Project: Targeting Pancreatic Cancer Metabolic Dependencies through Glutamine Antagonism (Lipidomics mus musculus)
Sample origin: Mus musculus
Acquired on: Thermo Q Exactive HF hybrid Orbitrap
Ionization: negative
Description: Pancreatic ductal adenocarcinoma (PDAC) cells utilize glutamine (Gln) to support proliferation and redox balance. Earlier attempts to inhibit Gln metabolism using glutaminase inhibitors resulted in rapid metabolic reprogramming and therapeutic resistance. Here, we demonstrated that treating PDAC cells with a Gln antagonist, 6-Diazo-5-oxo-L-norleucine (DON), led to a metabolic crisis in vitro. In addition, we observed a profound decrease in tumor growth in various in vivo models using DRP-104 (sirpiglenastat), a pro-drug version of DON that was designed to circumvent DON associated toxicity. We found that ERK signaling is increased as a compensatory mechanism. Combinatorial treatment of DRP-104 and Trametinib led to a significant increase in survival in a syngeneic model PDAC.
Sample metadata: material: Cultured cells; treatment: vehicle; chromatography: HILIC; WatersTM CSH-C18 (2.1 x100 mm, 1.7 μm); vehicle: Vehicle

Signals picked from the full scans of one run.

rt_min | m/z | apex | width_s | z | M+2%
12.16 | 668.4572 | 1.0e4 | 8 | 1 | -
12.16 | 592.5063 | 9.1e3 | 8 | - | -
12.16 | 712.4931 | 8.1e3 | 12 | 1 | -
12.18 | 826.5617 | 3.5e4 | 9 | 1 | -
12.18 | 922.5806 | 2.5e4 | 11 | 1 | -
12.18 | 908.5646 | 2.1e4 | 9 | 1 | -
12.18 | 508.4735 | 1.9e4 | 9 | 1 | -
12.18 | 972.5452 | 8.7e3 | 9 | 1 | -
12.18 | 990.5673 | 8.6e3 | 9 | 1 | -
12.21 | 744.5194 | 1.9e4 | 11 | 1 | -
12.21 | 1004.5837 | 6.5e3 | 9 | - | -
12.21 | 761.5346 | 6.3e3 | 21 | - | -
12.23 | 801.5859 | 1.0e4 | 16 | - | -
12.25 | 671.5013 | 7.3e3 | 7 | - | -
12.27 | 802.5032 | 1.5e4 | 8 | 1 | -
12.29 | 875.5664 | 2.8e4 | 12 | 1 | 14
12.29 | 801.5661 | 1.9e4 | 16 | - | -
12.29 | 904.5309 | 7.5e3 | 12 | - | -
12.29 | 1124.5563 | 6.4e3 | 13 | - | -
12.29 | 830.5541 | 6.4e3 | 14 | - | -
12.32 | 742.5402 | 4.7e4 | 9 | 1 | 9
12.32 | 877.5094 | 2.6e4 | 11 | 1 | 27
12.32 | 800.5821 | 2.0e4 | 21 | - | -
12.32 | 440.2836 | 1.9e4 | 14 | 1 | -
12.32 | 816.1583 | 1.8e4 | 12 | 1 | -
12.32 | 876.5057 | 1.6e4 | 11 | - | -
12.32 | 942.5236 | 1.3e4 | 16 | - | -
12.32 | 900.5599 | 1.3e4 | 11 | - | -
12.32 | 810.5869 | 1.3e4 | 7 | - | -
12.32 | 1042.5532 | 1.2e4 | 9 | - | -
12.32 | 672.4157 | 1.1e4 | 9 | 1 | -
12.32 | 887.5401 | 9.8e3 | 9 | 1 | 31
12.32 | 1056.5694 | 8.9e3 | 11 | 1 | -
12.32 | 939.5009 | 7.0e3 | 11 | - | -
12.32 | 1026.4960 | 6.5e3 | 9 | 1 | -
12.34 | 874.5354 | 5.7e4 | 9 | - | -
12.34 | 854.5225 | 4.0e4 | 12 | 1 | 20
12.34 | 901.5550 | 3.9e4 | 11 | 1 | 27
12.34 | 952.5520 | 3.6e4 | 12 | 1 | -
12.34 | 794.5292 | 3.1e4 | 11 | 1 | -
